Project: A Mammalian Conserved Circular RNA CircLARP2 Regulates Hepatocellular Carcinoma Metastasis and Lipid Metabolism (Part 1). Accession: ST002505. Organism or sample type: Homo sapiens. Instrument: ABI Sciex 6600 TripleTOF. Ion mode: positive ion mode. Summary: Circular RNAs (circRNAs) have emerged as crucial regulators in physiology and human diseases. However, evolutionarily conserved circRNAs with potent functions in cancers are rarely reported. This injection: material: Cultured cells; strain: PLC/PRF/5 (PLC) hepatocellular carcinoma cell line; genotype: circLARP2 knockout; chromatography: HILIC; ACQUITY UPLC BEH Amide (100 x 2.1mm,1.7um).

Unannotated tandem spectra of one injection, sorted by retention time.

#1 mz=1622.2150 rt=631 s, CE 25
#Mass	abundance
184.0728	100
862.6298	11
760.5834	11

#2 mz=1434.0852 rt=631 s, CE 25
#Mass	abundance
184.0729	100
760.5826	24

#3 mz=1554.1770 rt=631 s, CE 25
#Mass	abundance
184.0728	100
794.6044	11
760.5836	8

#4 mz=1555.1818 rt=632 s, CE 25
#Mass	abundance
184.0728	100
185.0764	7
795.6075	6
794.6042	6
760.5837	5
761.5864	5

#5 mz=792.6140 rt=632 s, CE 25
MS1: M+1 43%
#Mass	abundance
184.0728	100

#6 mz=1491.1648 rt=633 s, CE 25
#Mass	abundance
184.0728	100
760.5837	8
731.5842	5
761.5867	4
185.0765	4

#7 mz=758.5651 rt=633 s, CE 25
#Mass	abundance
184.0728	100
185.0764	8

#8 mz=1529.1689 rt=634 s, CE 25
#Mass	abundance
184.0728	100
185.0764	6
760.5836	6
761.5865	6
769.5914	5
768.5884	5

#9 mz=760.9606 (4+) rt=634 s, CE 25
#Mass	abundance
184.0728	100

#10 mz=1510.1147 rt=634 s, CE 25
#Mass	abundance
184.0728	100
760.5834	21

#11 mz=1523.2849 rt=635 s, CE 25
#Mass	abundance
184.0727	100
185.0763	18
186.0775	7
86.0969	6
761.5878	6
762.5907	6

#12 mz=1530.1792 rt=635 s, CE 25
#Mass	abundance
184.0728	100
770.6025	8
760.5835	5

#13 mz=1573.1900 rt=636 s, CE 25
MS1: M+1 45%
#Mass	abundance
184.0728	100
787.6024	12
786.5986	12
185.0764	6

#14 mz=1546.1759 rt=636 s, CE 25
#Mass	abundance
184.0728	100
786.5984	13
760.5833	13

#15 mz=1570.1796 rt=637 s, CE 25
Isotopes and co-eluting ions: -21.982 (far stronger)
#Mass	abundance
184.0727	100
810.5982	10
760.5833	10
86.0967	4

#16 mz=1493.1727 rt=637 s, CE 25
#Mass	abundance
184.0728	100
185.0764	7
732.5874	5
733.5909	5
1493.1649	5

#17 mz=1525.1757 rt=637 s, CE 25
#Mass	abundance
184.0728	100
185.0764	26
186.0773	17
762.5898	11
763.5920	10
761.5868	6
1525.1750	6
764.5955	6

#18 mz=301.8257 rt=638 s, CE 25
#Mass	abundance
289.9731	100
122.0711	68

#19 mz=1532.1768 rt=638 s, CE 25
#Mass	abundance
184.0728	100
185.0764	9
771.6068	4

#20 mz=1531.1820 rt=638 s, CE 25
#Mass	abundance
184.0727	100
185.0764	7
771.6069	6
770.6035	5

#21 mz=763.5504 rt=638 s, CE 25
#Mass	abundance
184.0728	100
185.0764	36
186.0773	27
86.0968	4

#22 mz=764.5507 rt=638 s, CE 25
#Mass	abundance
184.0728	100
186.0773	50
185.0764	44
187.0807	12
86.0967	4

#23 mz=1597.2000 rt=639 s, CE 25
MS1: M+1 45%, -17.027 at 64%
#Mass	abundance
184.0727	100
185.0764	6
810.5982	4
811.6013	4
786.5985	4
787.6024	4

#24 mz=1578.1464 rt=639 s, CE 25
#Mass	abundance
184.0727	100
786.5980	22

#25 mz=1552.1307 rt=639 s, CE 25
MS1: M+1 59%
#Mass	abundance
184.0727	100
760.5828	23

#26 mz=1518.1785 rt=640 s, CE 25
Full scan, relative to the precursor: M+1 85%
#Mass	abundance
184.0727	100
732.5880	12
786.5986	7

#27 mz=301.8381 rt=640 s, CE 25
#Mass	abundance
267.1939	100
152.8381	84
187.0972	82

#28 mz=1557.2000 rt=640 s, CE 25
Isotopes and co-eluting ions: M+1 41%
#Mass	abundance
184.0728	100
770.6041	7
771.6070	7
185.0764	7

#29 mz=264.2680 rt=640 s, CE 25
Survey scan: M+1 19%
#Mass	abundance
264.2678	100
82.0655	1

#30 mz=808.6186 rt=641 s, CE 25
#Mass	abundance
146.9814	100
625.5149	95
749.5073	56
184.0729	55
603.5334	32
86.0967	31
467.2520	6

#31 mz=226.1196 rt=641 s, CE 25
#Mass	abundance
184.0729	100
226.1201	54
86.0968	7
124.9997	5

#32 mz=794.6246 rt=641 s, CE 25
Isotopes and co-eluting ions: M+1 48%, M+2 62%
#Mass	abundance
184.0728	100
653.5406	6
794.6199	4

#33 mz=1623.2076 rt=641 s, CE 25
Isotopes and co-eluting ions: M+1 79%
#Mass	abundance
184.0728	100
185.0764	6
837.6178	6
786.5986	6
836.6144	5
787.6024	5
86.0968	4

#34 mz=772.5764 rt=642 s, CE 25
#Mass	abundance
184.0728	100
185.0764	15
186.0774	5

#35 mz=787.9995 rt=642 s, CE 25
#Mass	abundance
184.0728	100
185.0764	13

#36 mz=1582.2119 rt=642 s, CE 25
#Mass	abundance
184.0728	100
796.6206	8
185.0764	6
651.5333	6
786.5989	5

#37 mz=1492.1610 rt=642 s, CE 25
#Mass	abundance
184.0728	100
732.5880	12
760.5834	7

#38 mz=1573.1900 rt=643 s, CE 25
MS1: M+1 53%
#Mass	abundance
184.0727	100
787.6024	10
786.5987	10
185.0764	6
86.0968	4

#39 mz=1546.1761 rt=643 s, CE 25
#Mass	abundance
184.0728	100
786.5985	14
760.5833	14
1546.1755	5

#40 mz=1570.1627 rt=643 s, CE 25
#Mass	abundance
184.0729	100
810.5963	7
86.0968	6
760.5830	5
185.0765	4
1570.1843	4
146.9815	4
783.5775	4

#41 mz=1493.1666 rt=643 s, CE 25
#Mass	abundance
184.0728	100
733.5917	7
732.5883	7
185.0765	7
1493.1666	4
761.5870	4

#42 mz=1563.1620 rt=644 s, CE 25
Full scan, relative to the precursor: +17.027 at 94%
#Mass	abundance
184.0728	100
786.5988	12
787.6024	11
185.0764	7

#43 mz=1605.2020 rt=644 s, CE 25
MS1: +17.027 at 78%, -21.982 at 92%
#Mass	abundance
184.0727	100
819.6075	6
786.5985	6
185.0764	6
787.6025	6
818.6044	6
86.0967	4

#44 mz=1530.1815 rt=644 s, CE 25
#Mass	abundance
184.0728	100
744.5881	8
770.6027	5
786.5982	5

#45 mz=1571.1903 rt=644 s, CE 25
#Mass	abundance
184.0728	100
786.5985	14
86.0968	5

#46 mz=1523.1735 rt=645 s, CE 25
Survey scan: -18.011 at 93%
#Mass	abundance
184.0728	100
185.0764	17
761.5866	8
762.5900	8
186.0774	6
1523.1699	4

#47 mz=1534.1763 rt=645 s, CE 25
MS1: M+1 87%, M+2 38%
#Mass	abundance
184.0728	100
786.5986	11
748.5835	11

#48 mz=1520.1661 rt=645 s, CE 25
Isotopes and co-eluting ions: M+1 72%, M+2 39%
#Mass	abundance
184.0728	100
760.5835	16
1520.1670	4

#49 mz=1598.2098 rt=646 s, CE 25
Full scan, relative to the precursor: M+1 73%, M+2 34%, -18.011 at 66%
#Mass	abundance
184.0728	100
786.5984	12
812.6137	11

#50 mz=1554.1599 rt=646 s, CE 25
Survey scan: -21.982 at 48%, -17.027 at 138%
#Mass	abundance
184.0728	100
786.5988	10
768.5884	5

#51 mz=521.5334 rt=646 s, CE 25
#Mass	abundance
265.2713	100
264.2679	89
283.2818	15
282.2786	14
253.2712	10
252.2679	10
503.5010	7

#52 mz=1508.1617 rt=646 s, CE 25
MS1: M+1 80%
#Mass	abundance
184.0728	100
760.5834	10
748.5834	10

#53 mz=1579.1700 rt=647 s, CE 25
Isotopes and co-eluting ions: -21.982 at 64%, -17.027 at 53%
#Mass	abundance
184.0728	100
185.0765	6
819.6074	6
760.5837	5
818.6042	5
761.5869	5
86.0968	4

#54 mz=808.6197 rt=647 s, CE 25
#Mass	abundance
184.0728	100
625.5151	28
146.9814	26
749.5076	18
86.0968	11
603.5332	9

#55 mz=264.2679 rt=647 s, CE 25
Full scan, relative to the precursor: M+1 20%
#Mass	abundance
264.2679	100
82.0656	1

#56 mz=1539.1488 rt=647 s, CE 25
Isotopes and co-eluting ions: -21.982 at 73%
#Mass	abundance
184.0728	100
185.0764	14
186.0774	5
86.0967	4

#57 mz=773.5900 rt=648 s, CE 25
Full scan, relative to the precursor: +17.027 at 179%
#Mass	abundance
184.0728	100
185.0764	17
186.0774	6
773.6001	6

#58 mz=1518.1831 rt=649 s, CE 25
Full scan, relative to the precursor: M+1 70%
#Mass	abundance
184.0728	100
732.5873	6
786.5983	4

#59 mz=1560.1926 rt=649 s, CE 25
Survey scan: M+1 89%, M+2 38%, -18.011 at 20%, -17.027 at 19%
#Mass	abundance
184.0728	100
774.5992	7
786.5990	7
86.0968	4

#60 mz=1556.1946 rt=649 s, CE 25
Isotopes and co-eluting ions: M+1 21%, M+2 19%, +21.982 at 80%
#Mass	abundance
184.0728	100
770.6005	6
185.0764	6
